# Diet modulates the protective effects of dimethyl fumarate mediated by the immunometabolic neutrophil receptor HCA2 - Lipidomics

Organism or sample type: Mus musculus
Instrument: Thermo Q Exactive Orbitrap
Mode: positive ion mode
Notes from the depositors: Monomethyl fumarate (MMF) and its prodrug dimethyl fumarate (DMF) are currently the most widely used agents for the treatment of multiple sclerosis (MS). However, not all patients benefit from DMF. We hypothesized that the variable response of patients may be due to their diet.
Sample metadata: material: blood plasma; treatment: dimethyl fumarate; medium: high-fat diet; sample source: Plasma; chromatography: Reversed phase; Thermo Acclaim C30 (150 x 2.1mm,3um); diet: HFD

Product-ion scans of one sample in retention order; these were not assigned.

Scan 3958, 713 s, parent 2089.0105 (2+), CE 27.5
429.3864 ... 9
645.6757 ... 13
651.5386 ... 39
652.5409 ... 16
675.5351 ... 100
676.5442 ... 41
682.8351 ... 12
775.5316 ... 27
776.5308 ... 16
799.5229 ... 84
800.5356 ... 23
834.6028 ... 53
835.6094 ... 16
858.5997 ... 83
859.6074 ... 34
988.3150 ... 13
2100.4924 ... 15
2749.6960 ... 14

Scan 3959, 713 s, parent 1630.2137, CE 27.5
146.9815 ... 13
169.2801 ... 4
184.0739 ... 100
214.0099 ... 3
226.2400 ... 4
242.5000 ... 4
262.3033 ... 4
318.7798 ... 4
333.2488 ... 4
363.4031 ... 4
394.3645 ... 4
651.5328 ... 6
675.5370 ... 7
676.5335 ... 7
749.8822 ... 5
757.5214 ... 7
818.6429 ... 5
858.5975 ... 6

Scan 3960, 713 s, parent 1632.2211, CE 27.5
125.0000 ... 4
136.4406 ... 3
146.9823 ... 19
158.1222 ... 3
184.0739 ... 100
185.0766 ... 4
198.7732 ... 3
306.9361 ... 4
307.5238 ... 4
426.0181 ... 5
613.5195 ... 7
636.5702 ... 5
651.5356 ... 14
675.5369 ... 15
788.5187 ... 5
799.5388 ... 9
834.6061 ... 5
1479.0765 ... 5

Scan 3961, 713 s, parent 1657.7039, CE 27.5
146.9822 ... 45
184.0739 ... 100
404.6888 ... 9
625.5268 ... 15
651.5377 ... 30
675.5337 ... 73
676.5396 ... 36
799.5360 ... 29
800.5322 ... 12
808.5813 ... 12
858.5996 ... 13
1242.9764 ... 14
1475.9609 ... 15

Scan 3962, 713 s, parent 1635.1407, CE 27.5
146.9826 ... 46
150.2790 ... 6
176.6701 ... 6
184.0739 ... 100
286.8232 ... 8
307.6094 ... 9
436.5936 ... 10
522.9477 ... 10
651.5372 ... 33
652.5469 ... 16
653.5526 ... 17
675.5317 ... 55
676.5384 ... 50
775.5311 ... 13
799.5377 ... 31
800.5380 ... 16
835.6013 ... 15
858.6056 ... 15

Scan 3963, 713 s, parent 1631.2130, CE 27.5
114.6528 ... 2
124.9999 ... 3
132.2580 ... 3
146.9819 ... 9
184.0739 ... 100
198.0896 ... 4
651.5346 ... 6
675.5352 ... 6
676.5416 ... 6

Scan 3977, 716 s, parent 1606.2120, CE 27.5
115.6631 ... 4
117.1515 ... 3
146.9818 ... 18
182.0327 ... 4
184.0740 ... 100
193.3489 ... 5
198.0902 ... 6
205.9724 ... 5
216.4307 ... 6
221.3569 ... 6
223.9063 ... 5
272.0092 ... 5
346.9305 ... 6
676.5394 ... 14
709.5145 ... 9
710.5249 ... 9

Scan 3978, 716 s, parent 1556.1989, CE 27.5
125.0006 ... 2
138.0325 ... 3
141.1934 ... 3
146.9816 ... 7
161.3148 ... 3
182.0983 ... 3
184.0739 ... 100
186.4569 ... 3
198.0890 ... 4
198.9430 ... 4
264.2036 ... 4
315.8894 ... 4
334.8363 ... 4
684.5072 ... 8
1284.5756 ... 5

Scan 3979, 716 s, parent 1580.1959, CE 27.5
126.6439 ... 9
146.9817 ... 49
147.0257 ... 8
147.4455 ... 8
151.1343 ... 9
176.1100 ... 10
184.0739 ... 100
227.7624 ... 10
255.9102 ... 11
313.2867 ... 11
563.5374 ... 25
651.5409 ... 56
659.2651 ... 14
676.5392 ... 17
709.5153 ... 37
768.5845 ... 15
775.5297 ... 25
1107.6012 ... 15

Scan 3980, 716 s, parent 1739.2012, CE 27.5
146.9818 ... 72
146.9914 ... 12
150.2168 ... 14
180.2710 ... 12
186.7269 ... 12
219.3575 ... 15
259.0849 ... 15
629.5558 ... 21
651.5324 ... 100
652.5367 ... 34
675.5355 ... 96
676.5421 ... 58
775.5199 ... 36
776.5454 ... 23
799.5278 ... 56
834.6043 ... 42
858.5916 ... 34
1092.4716 ... 25

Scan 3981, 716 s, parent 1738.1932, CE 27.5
124.6447 ... 8
131.9252 ... 8
146.9822 ... 30
236.0988 ... 12
240.8609 ... 12
489.7930 ... 14
651.5316 ... 42
675.5344 ... 100
725.4818 ... 14
775.5286 ... 37
799.5286 ... 47
834.6048 ... 27
858.6031 ... 30
1608.1511 ... 19
1677.2601 ... 22

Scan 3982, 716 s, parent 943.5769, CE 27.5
86.0967 ... 21
91.9486 ... 35
91.9549 ... 22
92.9553 ... 9
117.0230 ... 9
146.9823 ... 25
254.1831 ... 9
366.3768 ... 13
501.0443 ... 12
611.7172 ... 12
631.7443 ... 12
653.5490 ... 15
675.5359 ... 100
799.5236 ... 28
830.5808 ... 12

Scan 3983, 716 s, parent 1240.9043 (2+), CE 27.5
197.3848 ... 10
213.8664 ... 10
395.9069 ... 11
625.5176 ... 23
629.5532 ... 22
649.5264 ... 17
651.5323 ... 100
652.5382 ... 27
675.5387 ... 25
676.5402 ... 24
704.3083 ... 14
750.5202 ... 14
775.5335 ... 39
776.5336 ... 25
800.5411 ... 15
834.5994 ... 64
835.6070 ... 24
858.6016 ... 13

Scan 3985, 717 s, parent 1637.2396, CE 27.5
124.9997 ... 3
138.3627 ... 4
139.9545 ... 4
146.9817 ... 9
171.7801 ... 4
176.5343 ... 3
179.2121 ... 3
184.0740 ... 100
198.0895 ... 5
228.6214 ... 4
594.4674 ... 6
675.5356 ... 10
706.8948 ... 6
725.9090 ... 6
1181.9877 ... 6
1307.9965 ... 7
1578.3005 ... 7

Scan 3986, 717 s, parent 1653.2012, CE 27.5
127.2015 ... 12
146.9818 ... 71
184.0740 ... 100
263.5617 ... 23
267.7417 ... 20
350.0818 ... 20
356.1423 ... 20
651.5336 ... 49
675.5363 ... 87
676.5403 ... 65
799.5325 ... 38
834.6007 ... 30
858.6006 ... 41
1098.1179 ... 27
1304.4966 ... 31

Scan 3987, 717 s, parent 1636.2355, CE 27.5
124.5177 ... 3
127.9809 ... 3
146.7403 ... 3
146.9821 ... 13
158.0068 ... 3
170.4461 ... 4
184.0741 ... 100
185.7588 ... 4
248.7208 ... 4
364.0240 ... 4
386.3877 ... 5
651.5353 ... 11
675.5374 ... 11
676.5400 ... 12

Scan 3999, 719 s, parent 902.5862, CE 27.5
86.0967 ... 30
91.9530 ... 5
95.0860 ... 2
146.9822 ... 77
491.2525 ... 4
629.5535 ... 21
651.5345 ... 100
775.5271 ... 38
834.6013 ... 26

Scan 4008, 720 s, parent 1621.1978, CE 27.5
146.9816 ... 99
184.0733 ... 79
241.5554 ... 27
243.0395 ... 28
261.3226 ... 25
293.1548 ... 27
342.8456 ... 28
404.2838 ... 28
410.9688 ... 26
486.4837 ... 31
625.5311 ... 40
651.5354 ... 100
652.5421 ... 62
676.5402 ... 35
749.5093 ... 37
809.5998 ... 43
834.6149 ... 43
1455.9584 ... 42

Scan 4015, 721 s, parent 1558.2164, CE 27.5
115.3525 ... 2
118.6096 ... 2
120.8461 ... 2
125.0000 ... 4
146.9817 ... 3
182.2425 ... 3
184.0739 ... 100
185.0768 ... 5
186.8144 ... 3
200.1172 ... 3
500.2748 ... 4
589.6257 ... 4
820.7191 ... 4
976.3773 ... 4
1281.8854 ... 5
1431.6564 ... 6

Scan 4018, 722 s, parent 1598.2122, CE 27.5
146.9817 ... 5
184.0739 ... 100
190.7769 ... 5
196.8885 ... 6
196.9067 ... 5
205.1511 ... 5
211.9439 ... 5
223.5083 ... 6
343.6538 ... 7
633.3271 ... 8
879.5335 ... 9
1314.2052 ... 9

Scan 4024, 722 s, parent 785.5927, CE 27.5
86.0967 ... 7
91.9489 ... 6
91.9551 ... 4
162.9569 ... 4
184.0740 ... 100
185.0771 ... 11
214.0216 ... 2
244.9287 ... 2
777.8646 ... 3

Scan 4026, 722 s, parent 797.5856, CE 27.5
86.0968 ... 5
91.9532 ... 2
146.9822 ... 4
184.0740 ... 100
185.0775 ... 8
186.0783 ... 3

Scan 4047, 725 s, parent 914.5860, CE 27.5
86.0966 ... 28
91.9533 ... 9
146.9822 ... 47
161.9031 ... 3
184.0742 ... 16
309.2798 ... 3
355.3205 ... 5
489.2388 ... 5
641.5497 ... 8
649.5116 ... 3
663.5345 ... 100
787.5248 ... 27
846.5984 ... 18
887.9503 ... 4

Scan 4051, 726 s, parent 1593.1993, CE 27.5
128.1833 ... 30
135.4169 ... 30
146.9818 ... 82
156.2885 ... 44
246.8565 ... 44
249.0890 ... 43
257.3365 ... 42
340.9886 ... 47
458.6093 ... 47
663.5373 ... 100
709.5251 ... 81
770.3351 ... 56
857.8885 ... 55
972.9624 ... 61
1010.6726 ... 55

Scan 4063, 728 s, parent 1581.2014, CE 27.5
116.9120 ... 22
127.7902 ... 19
146.9820 ... 79
147.0538 ... 20
147.3321 ... 19
147.7941 ... 19
162.5721 ... 23
184.0735 ... 100
234.6715 ... 29
470.7901 ... 34
533.9926 ... 36
563.5456 ... 40
651.5409 ... 92
652.5308 ... 55
855.3515 ... 42
974.7811 ... 38
1208.6074 ... 44
1253.9490 ... 46

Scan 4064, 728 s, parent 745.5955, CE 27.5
86.0967 ... 4
91.9502 ... 8
184.0740 ... 100
185.0771 ... 8
242.3016 ... 2
604.5354 ... 3

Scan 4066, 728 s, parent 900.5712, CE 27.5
68.8847 ... 11
86.0969 ... 29
91.9484 ... 27
91.9543 ... 22
146.9829 ... 50
184.0750 ... 14
529.6690 ... 12
649.5206 ... 100
759.9064 ... 14
773.5140 ... 39
832.5845 ... 19

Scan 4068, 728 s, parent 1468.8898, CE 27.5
126.0563 ... 45
146.9822 ... 44
186.0773 ... 95
189.8267 ... 42
204.0869 ... 100
241.0582 ... 40
253.7506 ... 41
262.2537 ... 63
283.2855 ... 38
445.0808 ... 38
933.3604 ... 49
1024.7178 ... 44
1453.6267 ... 48

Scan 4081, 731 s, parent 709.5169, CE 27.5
52.9215 ... 23
66.0669 ... 23
69.0702 ... 26
91.9507 ... 100
310.7588 ... 33
511.2139 ... 31
543.9783 ... 32

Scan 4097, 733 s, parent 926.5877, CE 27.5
75.0587 ... 5
86.0967 ... 29
91.9540 ... 13
113.0594 ... 5
146.9819 ... 38
290.1595 ... 6
570.8806 ... 5
653.5503 ... 12
675.5345 ... 100
799.5299 ... 31
858.5908 ... 14

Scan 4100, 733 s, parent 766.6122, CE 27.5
86.0968 ... 6
91.9505 ... 9
91.9557 ... 2
146.9824 ... 3
184.0740 ... 100
253.0867 ... 2
376.1629 ... 2
447.3964 ... 2
630.0416 ... 2
700.2274 ... 2

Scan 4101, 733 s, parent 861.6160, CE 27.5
86.0967 ... 9
91.9533 ... 7
97.0318 ... 2
146.9823 ... 10
184.0739 ... 100
478.7744 ... 2
602.2975 ... 2
678.5487 ... 9
797.5153 ... 2

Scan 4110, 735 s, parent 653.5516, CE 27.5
57.0703 ... 83
67.0546 ... 91
69.0702 ... 52
71.0856 ... 55
81.0703 ... 100
85.1013 ... 70
91.0545 ... 74
91.9489 ... 67
91.9545 ... 69
93.0703 ... 51
95.0857 ... 73
97.1015 ... 32
105.0704 ... 83
119.0864 ... 49
131.0863 ... 36
139.1264 ... 33
348.1690 ... 34
653.5444 ... 61

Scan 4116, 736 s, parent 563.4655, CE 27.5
51.8972 ... 36
51.9465 ... 38
91.9535 ... 50
228.0884 ... 52
233.1105 ... 52
318.0433 ... 50
336.1473 ... 52
434.4383 ... 50
563.4666 ... 100

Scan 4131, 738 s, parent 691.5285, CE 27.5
91.9512 ... 17
153.9312 ... 4
184.0741 ... 6
189.8218 ... 4
244.2579 ... 4
691.5302 ... 100

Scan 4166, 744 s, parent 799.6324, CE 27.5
86.0966 ... 3
91.9529 ... 3
184.0740 ... 100
185.0776 ... 22
186.0785 ... 16

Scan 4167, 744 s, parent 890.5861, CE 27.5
71.0587 ... 5
86.0967 ... 34
90.1202 ... 4
91.9521 ... 31
95.0862 ... 4
146.9823 ... 90
184.0740 ... 100
188.0067 ... 4
365.4390 ... 4
617.5509 ... 23
639.5351 ... 84
763.5292 ... 36
822.5854 ... 24

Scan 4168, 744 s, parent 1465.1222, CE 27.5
146.9823 ... 80
175.1758 ... 9
181.0605 ... 9
186.0766 ... 23
204.0880 ... 18
209.9439 ... 9
264.2693 ... 47
574.0366 ... 10
617.5488 ... 27
639.5351 ... 100
763.5233 ... 54
822.5928 ... 35
1009.2820 ... 10
1127.9680 ... 11

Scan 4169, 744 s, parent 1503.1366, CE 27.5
126.0556 ... 14
138.0553 ... 10
144.0657 ... 11
146.9823 ... 54
168.0661 ... 8
186.0769 ... 30
187.0816 ... 8
204.0874 ... 78
205.0912 ... 27
264.2698 ... 31
265.2726 ... 30
290.0882 ... 8
603.3036 ... 8
655.5644 ... 17
677.5508 ... 100
801.5406 ... 40
860.6176 ... 29
970.0652 ... 8

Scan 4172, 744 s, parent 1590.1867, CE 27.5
115.6294 ... 2
122.2021 ... 2
124.9996 ... 5
133.5043 ... 2
172.6155 ... 3
184.0741 ... 100
185.0772 ... 5
203.7494 ... 3
230.9936 ... 3
348.7308 ... 3
503.8228 ... 4
689.7707 ... 4
894.8680 ... 4
1549.9066 ... 6

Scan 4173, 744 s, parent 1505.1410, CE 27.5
133.0901 ... 6
994.7220 ... 10
1197.8004 ... 100
1460.8882 ... 5

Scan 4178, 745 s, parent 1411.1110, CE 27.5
145.1624 ... 64
146.9825 ... 100
563.5364 ... 74
635.5449 ... 83
643.1558 ... 63
759.5367 ... 85

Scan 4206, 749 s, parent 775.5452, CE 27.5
69.0339 ... 5
91.9482 ... 7
91.9542 ... 10
97.0651 ... 5
120.9665 ... 34
132.9877 ... 6
145.9985 ... 6
146.9826 ... 5
164.0088 ... 39
184.0740 ... 100
185.0771 ... 16
308.3031 ... 5
352.0624 ... 21
463.2239 ... 8
464.2244 ... 8
510.6172 ... 5
634.5242 ... 18
732.5101 ... 21

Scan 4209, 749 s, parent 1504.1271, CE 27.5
112.7225 ... 21
124.8141 ... 20
126.0558 ... 25
141.1756 ... 17
146.9824 ... 41
186.0768 ... 27
204.0882 ... 54
205.0894 ... 25
361.2756 ... 58
581.4954 ... 19
585.9651 ... 20
677.5464 ... 73
678.5565 ... 45
994.7153 ... 24
1197.8014 ... 100

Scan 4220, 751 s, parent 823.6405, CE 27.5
81.0701 ... 3
86.0967 ... 36
87.1001 ... 4
91.9510 ... 4
95.0858 ... 4
97.1017 ... 2
109.1017 ... 3
146.9823 ... 100
147.9854 ... 6
184.0739 ... 100
185.0773 ... 12
465.2405 ... 3
466.2408 ... 2
617.5520 ... 3
618.5556 ... 16
639.5359 ... 8
640.5376 ... 46
764.5319 ... 11

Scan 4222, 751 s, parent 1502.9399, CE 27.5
126.0558 ... 30
138.0562 ... 23
144.0668 ... 24
146.9825 ... 15
186.0757 ... 61
187.0809 ... 15
204.0870 ... 100
205.0916 ... 29
264.2698 ... 57
265.2739 ... 30
273.6888 ... 12
310.9691 ... 11
604.5049 ... 14
677.5457 ... 36
801.5487 ... 16
802.4524 ... 13
860.6133 ... 13
1384.4738 ... 13

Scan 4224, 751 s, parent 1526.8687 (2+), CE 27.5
352.0630 ... 10
617.2475 ... 7
774.5511 ... 9
1197.7979 ... 100
1508.8667 ... 15
1526.8585 ... 31

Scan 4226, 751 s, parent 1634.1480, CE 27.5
133.5963 ... 12
146.9815 ... 49
175.6624 ... 14
179.1113 ... 14
184.0737 ... 100
206.6665 ... 14
213.1038 ... 17
255.2850 ... 13
639.5333 ... 32
651.5416 ... 21
677.5534 ... 62
739.1058 ... 17
801.5481 ... 59
835.9850 ... 17
836.1707 ... 17
1133.7117 ... 21
1173.4761 ... 20
1400.1958 ... 24

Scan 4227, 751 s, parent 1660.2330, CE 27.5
114.2556 ... 14
146.9816 ... 78
184.0734 ... 25
418.8260 ... 23
434.7198 ... 21
494.8135 ... 28
639.5313 ... 30
677.5510 ... 100
678.5483 ... 27

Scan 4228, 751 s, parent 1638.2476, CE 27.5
140.6984 ... 8
146.9812 ... 11
152.0428 ... 7
184.0739 ... 100
276.3064 ... 10
518.5114 ... 12
587.4849 ... 14
984.6732 ... 13

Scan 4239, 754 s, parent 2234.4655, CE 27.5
186.0770 ... 51
204.0874 ... 100
209.7352 ... 38
252.8440 ... 48
264.2696 ... 93
456.5165 ... 52
474.2676 ... 50
2006.4369 ... 81

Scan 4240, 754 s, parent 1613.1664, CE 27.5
146.9821 ... 78
176.7526 ... 41
184.0741 ... 100
255.8474 ... 43
677.5492 ... 80
705.6013 ... 74
779.4258 ... 76
802.5775 ... 67
877.6609 ... 68
1235.0898 ... 61
1497.4368 ... 70

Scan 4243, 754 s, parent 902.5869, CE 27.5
86.0967 ... 25
91.9539 ... 30
98.1114 ... 9
111.1268 ... 11
146.9821 ... 69
184.0748 ... 11
331.1920 ... 10
515.6949 ... 11
579.2701 ... 11
598.6555 ... 11
651.5348 ... 100
685.7507 ... 13
775.5212 ... 35
834.6068 ... 21
843.8566 ... 11

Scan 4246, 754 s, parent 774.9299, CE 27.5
60.0813 ... 3
86.0968 ... 5
91.9503 ... 9
97.1016 ... 2
109.1021 ... 3
120.9664 ... 12
164.0085 ... 14
184.0740 ... 100
185.0779 ... 10
186.0784 ... 5
307.3012 ... 3
352.0638 ... 8
353.8826 ... 2
463.2245 ... 4
541.9261 ... 2
588.3419 ... 3
633.5234 ... 5
731.4997 ... 9

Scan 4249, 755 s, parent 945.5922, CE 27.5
86.0968 ... 23
91.9499 ... 79
122.0002 ... 21
146.9825 ... 67
300.2582 ... 22
369.2366 ... 24
447.1729 ... 23
677.5472 ... 100
922.0458 ... 29

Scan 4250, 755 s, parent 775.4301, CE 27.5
91.9529 ... 18
117.9201 ... 5
120.9665 ... 24
121.1217 ... 6
145.9971 ... 6
146.9825 ... 10
164.0088 ... 20
184.0740 ... 100
185.0775 ... 18
336.9731 ... 6
352.0633 ... 25
357.1396 ... 6
412.0294 ... 6
634.5256 ... 14
732.5045 ... 11

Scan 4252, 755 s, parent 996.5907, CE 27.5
74.1076 ... 12
86.0969 ... 21
91.9504 ... 56
115.0596 ... 16
146.9825 ... 79
245.0333 ... 18
260.8019 ... 20
393.0576 ... 17
397.1335 ... 21
419.7434 ... 16
677.5496 ... 100
801.5390 ... 32
966.5422 ... 20
980.1522 ... 17

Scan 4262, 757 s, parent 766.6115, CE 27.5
86.0967 ... 3
184.0740 ... 100

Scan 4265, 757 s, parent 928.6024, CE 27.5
86.0967 ... 34
91.9523 ... 14
95.0858 ... 4
113.1209 ... 3
146.9822 ... 79
202.0321 ... 4
202.2030 ... 3
517.2687 ... 4
557.2451 ... 4
655.5697 ... 16
677.5510 ... 100
792.1532 ... 4
801.5443 ... 31
860.6146 ... 20

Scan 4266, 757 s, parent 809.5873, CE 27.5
86.0966 ... 27
87.0997 ... 3
91.9488 ... 8
91.9549 ... 6
146.9822 ... 63
147.9860 ... 4
151.8751 ... 3
184.0739 ... 100
185.0775 ... 6
256.2292 ... 3
604.5374 ... 14
624.5780 ... 4
625.5781 ... 5
626.5074 ... 9
626.5767 ... 21
726.4057 ... 3
750.5563 ... 10
754.9120 ... 3

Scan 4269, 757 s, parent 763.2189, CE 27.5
86.0967 ... 4
184.0741 ... 100
185.0776 ... 6

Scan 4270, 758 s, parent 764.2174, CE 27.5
86.0967 ... 4
184.0740 ... 100
185.0776 ... 16

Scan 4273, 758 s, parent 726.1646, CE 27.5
69.9685 ... 49
91.9491 ... 100
160.1222 ... 59
180.0427 ... 61
247.7975 ... 58
299.0634 ... 61
302.1210 ... 48
321.1582 ... 55
463.1041 ... 53

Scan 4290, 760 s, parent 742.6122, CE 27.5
61.9993 ... 2
69.0467 ... 2
86.0966 ... 6
91.9509 ... 10
146.9826 ... 3
155.1048 ... 2
155.9731 ... 2
161.8550 ... 2
184.0740 ... 100
214.2616 ... 3
295.8677 ... 3

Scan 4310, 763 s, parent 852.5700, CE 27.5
71.0851 ... 2
86.0967 ... 30
91.9488 ... 8
128.0195 ... 3
146.9823 ... 100
184.0740 ... 40
186.0790 ... 4
480.7192 ... 3
579.4635 ... 3
579.5371 ... 26
601.4265 ... 4
601.5184 ... 44
725.5103 ... 33
784.5869 ... 27

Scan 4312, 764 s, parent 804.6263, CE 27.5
86.0966 ... 7
91.9535 ... 4
146.9823 ... 5
184.0739 ... 100
361.2742 ... 3
444.3271 ... 3
621.4843 ... 4

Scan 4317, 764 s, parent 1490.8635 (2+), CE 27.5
438.2409 ... 7
485.7477 ... 7
509.2182 ... 8
525.0695 ... 7
609.6156 ... 10
728.7382 ... 8
917.5020 ... 9
968.6957 ... 9
1171.7863 ... 95
1172.7849 ... 100
1173.7948 ... 29
1500.8711 ... 16
1501.8643 ... 15
2823.9307 ... 12

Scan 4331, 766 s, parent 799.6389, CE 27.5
86.0968 ... 4
91.9476 ... 2
91.9538 ... 5
184.0739 ... 100
185.0775 ... 15
186.0789 ... 3

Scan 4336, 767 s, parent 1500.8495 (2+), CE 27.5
264.2692 ... 10
352.0649 ... 7
354.4716 ... 6
767.9309 ... 9
935.0699 ... 8
1171.7876 ... 100
1279.7589 ... 9
1438.6409 ... 8
1482.8447 ... 12
1498.7312 ... 9
1500.8610 ... 33
2745.2253 ... 10

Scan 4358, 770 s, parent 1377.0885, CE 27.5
104.8674 ... 7
146.9822 ... 100
224.9904 ... 8
457.6610 ... 8
469.2714 ... 9
579.5333 ... 25
601.5175 ... 61
705.0547 ... 8
725.5118 ... 44
784.5788 ... 29
821.3054 ... 9

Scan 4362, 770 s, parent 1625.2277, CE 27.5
146.9818 ... 47
184.0736 ... 100
208.1201 ... 14
227.9479 ... 13
266.0134 ... 17
274.1677 ... 18
306.8380 ... 15
332.8506 ... 16
402.3359 ... 17
471.3783 ... 20
605.5468 ... 23
628.5418 ... 39
653.5538 ... 28
754.5089 ... 25
995.0480 ... 22
1035.0925 ... 22
1122.6669 ... 23
1346.2939 ... 22

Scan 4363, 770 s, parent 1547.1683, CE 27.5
112.1943 ... 4
113.3462 ... 4
124.0409 ... 4
146.9819 ... 19
151.2718 ... 4
161.4861 ... 5
162.2075 ... 5
181.4242 ... 6
182.5332 ... 6
184.0739 ... 100
337.5481 ... 7
601.5189 ... 15
602.5237 ... 13
663.7648 ... 8
725.5154 ... 12
839.5547 ... 8

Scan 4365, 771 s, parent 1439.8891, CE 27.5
116.9884 ... 35
138.1285 ... 36
143.9964 ... 39
146.9820 ... 35
186.0770 ... 46
191.9791 ... 36
204.0879 ... 100
264.2690 ... 94
695.6845 ... 43
1021.3762 ... 41
1053.2444 ... 44
1214.3278 ... 45
1316.7728 ... 50

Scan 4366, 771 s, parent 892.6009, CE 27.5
79.8993 ... 12
86.0965 ... 28
91.9506 ... 44
126.9715 ... 13
146.9823 ... 100
158.8807 ... 13
184.0739 ... 62
262.9094 ... 14
266.8336 ... 14
627.5301 ... 74
751.5155 ... 34
810.6028 ... 26
